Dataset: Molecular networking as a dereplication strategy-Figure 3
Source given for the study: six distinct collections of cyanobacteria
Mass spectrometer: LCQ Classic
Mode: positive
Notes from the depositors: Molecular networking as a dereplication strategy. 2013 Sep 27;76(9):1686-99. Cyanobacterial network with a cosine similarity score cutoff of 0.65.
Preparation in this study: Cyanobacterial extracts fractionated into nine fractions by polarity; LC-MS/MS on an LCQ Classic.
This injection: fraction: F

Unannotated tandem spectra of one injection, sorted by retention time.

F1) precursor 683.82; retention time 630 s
(238.53, 7%) (298.70, 4%) (325.04, 6%) (354.85, 18%) (358.44, 72%) (365.74, 4%)
(370.80, 4%) (381.48, 38%) (428.76, 100%)

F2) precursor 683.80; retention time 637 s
(268.86, 8%) (284.58, 6%) (296.98, 5%) (325.18, 7%) (354.85, 10%) (358.53, 40%)
(365.38, 8%) (381.37, 42%) (383.44, 4%) (428.73, 100%)

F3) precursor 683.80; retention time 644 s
(263.98, 5%) (354.70, 13%) (358.43, 42%) (381.44, 24%) (428.77, 100%)

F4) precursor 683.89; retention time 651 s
(268.75, 7%) (342.42, 10%) (354.80, 11%) (357.98, 16%) (358.59, 42%) (365.26, 11%)
(381.34, 28%) (428.73, 100%)

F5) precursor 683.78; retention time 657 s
(325.18, 4%) (354.80, 11%) (358.44, 55%) (365.15, 9%) (381.44, 36%) (428.79, 100%)

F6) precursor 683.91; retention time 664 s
(298.62, 6%) (325.03, 6%) (354.78, 17%) (358.50, 53%) (381.36, 27%) (428.78, 100%)

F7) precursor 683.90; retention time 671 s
(284.85, 4%) (342.63, 5%) (354.78, 9%) (358.50, 41%) (381.42, 31%) (428.71, 100%)

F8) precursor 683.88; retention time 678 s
(284.61, 7%) (298.56, 7%) (324.98, 9%) (354.81, 9%) (358.45, 53%) (380.77, 4%)
(381.51, 38%) (428.81, 100%)

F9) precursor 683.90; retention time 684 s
(342.57, 5%) (354.82, 16%) (358.47, 63%) (380.57, 5%) (381.38, 34%) (428.79, 100%)

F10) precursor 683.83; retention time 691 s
(354.83, 20%) (358.48, 59%) (381.46, 48%) (428.76, 100%)

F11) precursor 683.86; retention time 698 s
(325.20, 10%) (342.33, 5%) (354.88, 12%) (357.97, 8%) (358.58, 45%) (381.55, 22%)
(428.79, 100%)

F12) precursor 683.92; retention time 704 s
(342.32, 5%) (354.84, 16%) (357.71, 5%) (358.47, 42%) (381.37, 30%) (428.77, 100%)

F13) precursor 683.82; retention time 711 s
(298.40, 5%) (354.77, 12%) (358.30, 39%) (365.10, 4%) (381.42, 34%) (428.71, 100%)

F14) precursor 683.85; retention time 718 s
(224.72, 4%) (354.73, 14%) (357.89, 13%) (358.57, 31%) (365.31, 4%) (381.35, 33%)
(428.74, 100%) (618.65, 5%)

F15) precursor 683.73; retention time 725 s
(238.56, 4%) (340.80, 5%) (341.79, 6%) (354.83, 6%) (357.91, 20%) (358.64, 31%)
(365.21, 10%) (381.38, 39%) (428.72, 100%) (623.13, 7%) (651.21, 8%) (652.31, 4%)

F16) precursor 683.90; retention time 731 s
(284.59, 9%) (354.81, 17%) (357.60, 4%) (358.44, 47%) (365.16, 5%) (381.41, 39%)
(428.76, 100%) (651.21, 12%) (652.12, 4%)

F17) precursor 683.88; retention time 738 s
(269.05, 5%) (284.58, 5%) (325.19, 5%) (354.75, 7%) (358.48, 51%) (365.70, 4%)
(381.33, 35%) (428.80, 100%) (446.47, 4%) (652.39, 5%)

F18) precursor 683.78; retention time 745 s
(268.92, 6%) (354.74, 18%) (356.45, 5%) (357.83, 11%) (358.55, 63%) (381.35, 34%)
(382.63, 4%) (428.73, 100%) (489.76, 4%)

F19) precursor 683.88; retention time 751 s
(354.82, 15%) (358.39, 46%) (380.75, 4%) (381.41, 40%) (428.75, 100%)

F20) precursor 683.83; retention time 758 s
(354.89, 10%) (358.52, 46%) (365.21, 11%) (381.51, 36%) (428.75, 100%) (444.75, 4%)

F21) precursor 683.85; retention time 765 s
(354.85, 20%) (358.51, 39%) (365.51, 6%) (381.35, 42%) (428.73, 100%)

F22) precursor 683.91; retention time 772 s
(281.30, 5%) (284.69, 9%) (324.97, 5%) (354.83, 12%) (358.45, 53%) (365.28, 9%)
(380.73, 9%) (381.50, 54%) (428.70, 100%)

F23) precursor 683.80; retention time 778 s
(284.70, 8%) (354.82, 17%) (358.53, 45%) (365.41, 5%) (381.33, 43%) (382.65, 6%)
(428.79, 100%)

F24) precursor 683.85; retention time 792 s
(354.83, 14%) (357.57, 5%) (358.46, 35%) (365.39, 11%) (372.55, 6%) (381.44, 39%)
(428.74, 100%)

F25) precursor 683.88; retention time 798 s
(307.43, 4%) (354.87, 10%) (357.97, 8%) (358.59, 53%) (365.21, 5%) (381.47, 44%)
(428.76, 100%)

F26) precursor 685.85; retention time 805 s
(282.53, 4%) (342.00, 7%) (354.90, 7%) (355.81, 14%) (358.36, 37%) (359.47, 26%)
(360.54, 24%) (381.53, 18%) (382.51, 22%) (383.54, 10%) (418.16, 5%) (428.78, 75%)
(429.84, 100%) (430.78, 24%) (444.51, 4%)

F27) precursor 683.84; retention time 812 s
(341.79, 6%) (354.76, 20%) (358.39, 30%) (365.39, 6%) (381.47, 35%) (428.80, 100%)

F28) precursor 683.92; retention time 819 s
(238.59, 5%) (324.75, 5%) (354.84, 13%) (357.90, 9%) (358.54, 54%) (381.22, 32%)
(428.75, 100%)

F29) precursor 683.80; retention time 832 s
(325.12, 4%) (354.59, 6%) (358.55, 40%) (364.91, 6%) (380.94, 13%) (381.58, 28%)
(428.80, 100%)

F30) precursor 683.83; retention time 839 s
(324.95, 4%) (342.51, 8%) (354.72, 23%) (358.07, 23%) (358.68, 60%) (381.47, 58%)
(382.83, 4%) (418.47, 4%) (428.81, 100%)

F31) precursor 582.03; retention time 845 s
(221.04, 8%) (260.96, 5%) (273.05, 8%) (287.09, 5%) (316.86, 4%) (364.15, 4%)
(373.06, 7%) (383.05, 8%) (397.14, 13%) (401.10, 7%) (423.02, 7%) (475.23, 5%)
(489.09, 100%) (490.11, 16%) (507.12, 4%) (545.29, 7%) (563.14, 22%) (564.22, 10%)

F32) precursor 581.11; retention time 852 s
(181.12, 4%) (193.02, 7%) (207.10, 6%) (220.92, 12%) (247.03, 5%) (262.90, 4%)
(287.09, 11%) (298.79, 5%) (301.00, 5%) (306.94, 5%) (313.21, 5%) (315.08, 8%)
(321.19, 8%) (325.10, 4%) (364.02, 5%) (373.07, 8%) (383.06, 7%) (397.06, 6%)
(408.91, 5%) (422.97, 12%) (451.38, 4%) (463.17, 5%) (474.94, 12%) (489.13, 100%)
(525.10, 7%) (545.03, 9%) (563.21, 23%)

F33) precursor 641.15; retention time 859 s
(207.29, 9%) (208.95, 9%) (218.87, 8%) (313.16, 12%) (323.02, 7%) (352.17, 9%)
(354.94, 14%) (357.37, 8%) (359.12, 13%) (364.20, 10%) (372.94, 24%) (377.15, 9%)
(379.25, 18%) (382.95, 7%) (442.25, 8%) (457.14, 10%) (461.21, 18%) (479.19, 9%)
(482.86, 7%) (507.23, 15%) (545.05, 9%) (549.01, 52%) (563.14, 94%) (581.18, 28%)
(583.16, 6%) (594.85, 11%) (605.22, 15%) (623.08, 100%)

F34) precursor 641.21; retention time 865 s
(196.95, 5%) (202.94, 4%) (220.86, 10%) (262.94, 5%) (272.99, 5%) (288.97, 5%)
(301.11, 4%) (322.88, 9%) (343.00, 8%) (359.04, 5%) (363.91, 8%) (377.09, 17%)
(381.02, 6%) (383.17, 6%) (387.16, 4%) (401.03, 5%) (415.22, 5%) (460.94, 5%)
(467.07, 5%) (483.03, 6%) (507.03, 8%) (531.22, 4%) (535.09, 7%) (549.07, 100%)
(563.19, 41%) (581.19, 35%) (585.10, 5%) (623.14, 83%)

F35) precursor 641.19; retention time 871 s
(220.99, 12%) (239.17, 5%) (249.18, 5%) (263.05, 6%) (281.03, 9%) (289.04, 6%)
(317.16, 5%) (320.97, 6%) (322.96, 9%) (343.05, 11%) (373.02, 8%) (377.05, 10%)
(383.09, 6%) (401.27, 6%) (415.04, 4%) (433.16, 5%) (441.10, 7%) (489.06, 6%)
(497.26, 4%) (507.09, 13%) (525.10, 7%) (531.16, 6%) (545.08, 11%) (549.08, 100%)
(563.17, 49%) (581.16, 19%) (585.17, 6%) (623.15, 80%)

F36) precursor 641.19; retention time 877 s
(208.89, 5%) (220.97, 11%) (223.04, 6%) (235.11, 6%) (274.93, 6%) (299.14, 7%)
(320.92, 6%) (323.08, 6%) (341.04, 7%) (343.16, 5%) (355.14, 6%) (359.15, 5%)
(370.97, 6%) (372.94, 6%) (377.08, 16%) (383.39, 9%) (441.17, 7%) (457.18, 7%)
(483.11, 14%) (507.17, 11%) (525.02, 5%) (535.20, 11%) (545.16, 10%) (549.10, 100%)
(563.17, 69%) (581.17, 45%) (623.15, 95%) (641.16, 6%)

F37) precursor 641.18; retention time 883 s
(207.00, 6%) (209.20, 6%) (220.97, 11%) (233.07, 5%) (250.92, 6%) (256.82, 6%)
(260.96, 6%) (280.85, 8%) (315.07, 9%) (343.02, 7%) (354.93, 8%) (359.00, 7%)
(377.04, 23%) (383.23, 7%) (391.14, 7%) (399.13, 6%) (415.17, 6%) (432.97, 8%)
(460.79, 10%) (507.12, 11%) (535.14, 6%) (545.32, 15%) (549.10, 100%) (563.19, 77%)
(581.18, 38%) (585.12, 8%) (623.18, 96%) (641.37, 7%)

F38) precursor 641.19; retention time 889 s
(206.99, 5%) (208.92, 9%) (220.93, 18%) (222.81, 7%) (258.85, 5%) (263.00, 7%)
(314.93, 6%) (343.16, 6%) (359.02, 5%) (364.15, 5%) (373.16, 8%) (377.04, 17%)
(399.02, 5%) (401.12, 6%) (425.05, 5%) (433.08, 5%) (460.99, 8%) (465.07, 7%)
(482.85, 5%) (507.12, 12%) (525.17, 13%) (545.27, 6%) (549.10, 100%) (562.54, 5%)
(563.20, 65%) (581.17, 32%) (623.15, 76%) (641.23, 5%)

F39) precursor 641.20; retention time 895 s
(206.90, 5%) (209.03, 7%) (220.81, 15%) (287.11, 6%) (299.11, 5%) (329.06, 8%)
(341.02, 8%) (343.12, 8%) (355.11, 10%) (359.08, 8%) (363.93, 8%) (372.99, 5%)
(377.01, 19%) (383.14, 5%) (401.06, 9%) (433.04, 6%) (467.28, 5%) (479.03, 9%)
(482.97, 12%) (507.17, 20%) (525.05, 5%) (531.00, 5%) (545.36, 14%) (549.12, 100%)
(563.11, 43%) (581.21, 28%) (605.08, 12%) (623.20, 85%)

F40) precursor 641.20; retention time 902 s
(209.00, 8%) (220.90, 15%) (235.07, 7%) (238.94, 4%) (247.06, 5%) (303.02, 5%)
(307.02, 4%) (321.05, 5%) (323.02, 8%) (327.14, 4%) (343.09, 5%) (346.95, 5%)
(377.05, 8%) (401.03, 6%) (433.04, 4%) (439.19, 4%) (460.89, 6%) (483.13, 12%)
(507.08, 16%) (525.03, 6%) (545.14, 7%) (549.14, 100%) (562.04, 5%) (563.12, 49%)
(581.17, 26%) (584.92, 5%) (623.15, 81%)

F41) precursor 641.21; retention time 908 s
(220.91, 6%) (261.08, 7%) (284.94, 6%) (299.07, 9%) (302.80, 5%) (325.15, 5%)
(349.05, 5%) (358.87, 5%) (364.03, 5%) (365.03, 6%) (377.15, 12%) (401.08, 6%)
(405.04, 5%) (407.02, 5%) (433.02, 7%) (461.07, 5%) (483.02, 12%) (507.22, 12%)
(524.65, 4%) (525.54, 5%) (531.06, 5%) (535.06, 7%) (545.23, 7%) (549.10, 100%)
(563.15, 42%) (581.27, 25%) (605.38, 5%) (623.17, 88%)

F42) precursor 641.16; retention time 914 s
(202.92, 6%) (220.96, 9%) (260.96, 5%) (286.97, 6%) (299.10, 5%) (323.13, 7%)
(343.05, 8%) (355.12, 9%) (358.96, 5%) (365.13, 6%) (377.03, 10%) (399.09, 5%)
(401.19, 5%) (416.97, 5%) (438.89, 6%) (451.12, 5%) (457.12, 8%) (460.97, 5%)
(483.12, 12%) (507.08, 15%) (534.99, 6%) (545.18, 11%) (549.09, 100%) (563.19, 58%)
(581.13, 31%) (585.20, 13%) (605.04, 5%) (623.12, 97%)

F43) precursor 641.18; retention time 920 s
(209.01, 6%) (221.00, 7%) (246.28, 5%) (260.99, 7%) (263.09, 5%) (265.17, 7%)
(276.91, 5%) (287.15, 5%) (322.92, 10%) (343.02, 7%) (377.12, 10%) (399.06, 6%)
(401.14, 6%) (415.05, 7%) (440.96, 5%) (457.25, 5%) (459.03, 7%) (461.03, 5%)
(479.15, 4%) (496.82, 6%) (507.09, 9%) (531.11, 7%) (535.04, 6%) (545.19, 14%)
(549.12, 77%) (563.19, 58%) (581.16, 20%) (623.15, 100%)

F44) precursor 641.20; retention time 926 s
(206.96, 6%) (209.01, 6%) (210.95, 6%) (220.86, 18%) (238.87, 6%) (259.00, 9%)
(274.88, 9%) (287.01, 5%) (323.97, 5%) (342.93, 6%) (355.09, 6%) (359.13, 7%)
(366.95, 8%) (373.16, 7%) (377.01, 17%) (401.13, 9%) (456.99, 6%) (483.10, 11%)
(489.00, 6%) (507.18, 8%) (535.07, 7%) (545.17, 11%) (549.11, 98%) (562.10, 7%)
(563.16, 43%) (581.13, 45%) (605.16, 8%) (623.13, 100%)

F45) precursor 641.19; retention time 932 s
(209.03, 6%) (220.88, 7%) (225.05, 7%) (250.95, 7%) (274.93, 8%) (293.06, 6%)
(303.14, 6%) (343.12, 6%) (354.97, 5%) (359.06, 5%) (364.98, 6%) (372.98, 6%)
(376.90, 7%) (401.19, 7%) (432.72, 5%) (442.95, 10%) (451.12, 5%) (453.29, 8%)
(467.19, 6%) (505.13, 6%) (507.15, 6%) (524.97, 7%) (545.18, 11%) (549.15, 100%)
(563.14, 74%) (581.16, 31%) (605.11, 7%) (623.18, 93%)

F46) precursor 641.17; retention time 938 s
(208.96, 6%) (220.85, 12%) (262.96, 5%) (322.97, 7%) (341.13, 5%) (349.11, 5%)
(352.95, 5%) (359.13, 7%) (363.98, 7%) (373.11, 7%) (377.06, 13%) (383.03, 6%)
(399.12, 5%) (400.98, 7%) (407.23, 7%) (416.80, 6%) (441.11, 6%) (461.01, 8%)
(465.16, 7%) (507.05, 8%) (525.05, 6%) (535.12, 6%) (545.30, 9%) (549.11, 99%)
(563.15, 52%) (581.21, 23%) (605.14, 8%) (623.20, 100%)

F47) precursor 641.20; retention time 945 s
(207.01, 6%) (209.12, 8%) (220.94, 6%) (233.06, 5%) (237.12, 4%) (286.91, 5%)
(298.86, 5%) (304.88, 6%) (321.06, 5%) (322.98, 9%) (343.27, 5%) (359.04, 6%)
(363.27, 6%) (373.08, 5%) (377.12, 14%) (383.13, 6%) (401.13, 6%) (432.96, 5%)
(483.14, 9%) (507.14, 6%) (525.05, 5%) (545.25, 8%) (549.12, 100%) (562.30, 5%)
(563.13, 37%) (581.23, 20%) (623.14, 83%) (641.19, 6%)

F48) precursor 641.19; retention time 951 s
(220.89, 17%) (247.03, 6%) (305.00, 6%) (317.01, 6%) (322.95, 10%) (347.15, 7%)
(353.17, 6%) (355.08, 8%) (373.11, 6%) (376.99, 10%) (401.08, 9%) (410.99, 7%)
(412.77, 5%) (431.07, 5%) (433.19, 7%) (441.03, 8%) (466.97, 5%) (471.12, 5%)
(479.06, 6%) (507.21, 16%) (525.20, 7%) (531.18, 9%) (535.23, 8%) (545.18, 13%)
(549.10, 100%) (563.17, 57%) (581.12, 15%) (623.23, 93%)

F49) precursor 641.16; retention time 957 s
(220.93, 10%) (262.86, 5%) (276.93, 6%) (287.10, 6%) (315.01, 6%) (323.07, 5%)
(343.16, 8%) (352.93, 5%) (355.11, 5%) (359.04, 5%) (376.95, 7%) (382.93, 10%)
(405.08, 6%) (433.02, 5%) (441.23, 7%) (457.08, 5%) (483.04, 9%) (507.12, 15%)
(525.26, 7%) (531.13, 8%) (535.16, 6%) (545.16, 16%) (549.13, 100%) (563.19, 56%)
(581.15, 25%) (585.25, 6%) (605.20, 6%) (623.16, 77%)

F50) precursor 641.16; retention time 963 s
(220.89, 17%) (225.00, 7%) (247.06, 7%) (262.97, 11%) (298.78, 14%) (308.65, 9%)
(317.10, 6%) (322.94, 9%) (343.11, 12%) (354.95, 6%) (376.89, 9%) (397.15, 6%)
(431.08, 7%) (433.12, 7%) (441.09, 6%) (460.91, 6%) (471.09, 11%) (483.15, 11%)
(507.13, 13%) (525.27, 8%) (531.21, 9%) (534.90, 11%) (545.17, 19%) (549.06, 97%)
(563.17, 67%) (581.25, 35%) (585.07, 8%) (623.15, 100%)

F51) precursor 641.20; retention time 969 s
(220.97, 15%) (231.12, 8%) (235.02, 6%) (259.05, 7%) (289.05, 7%) (291.02, 9%)
(343.07, 7%) (355.09, 8%) (363.63, 10%) (372.98, 10%) (376.99, 22%) (391.14, 9%)
(398.92, 7%) (401.10, 8%) (467.00, 8%) (482.95, 11%) (507.12, 18%) (525.12, 7%)
(531.09, 9%) (535.22, 8%) (545.21, 22%) (549.08, 100%) (563.09, 41%) (581.19, 40%)
(604.99, 7%) (622.58, 9%) (623.22, 77%) (641.37, 9%)
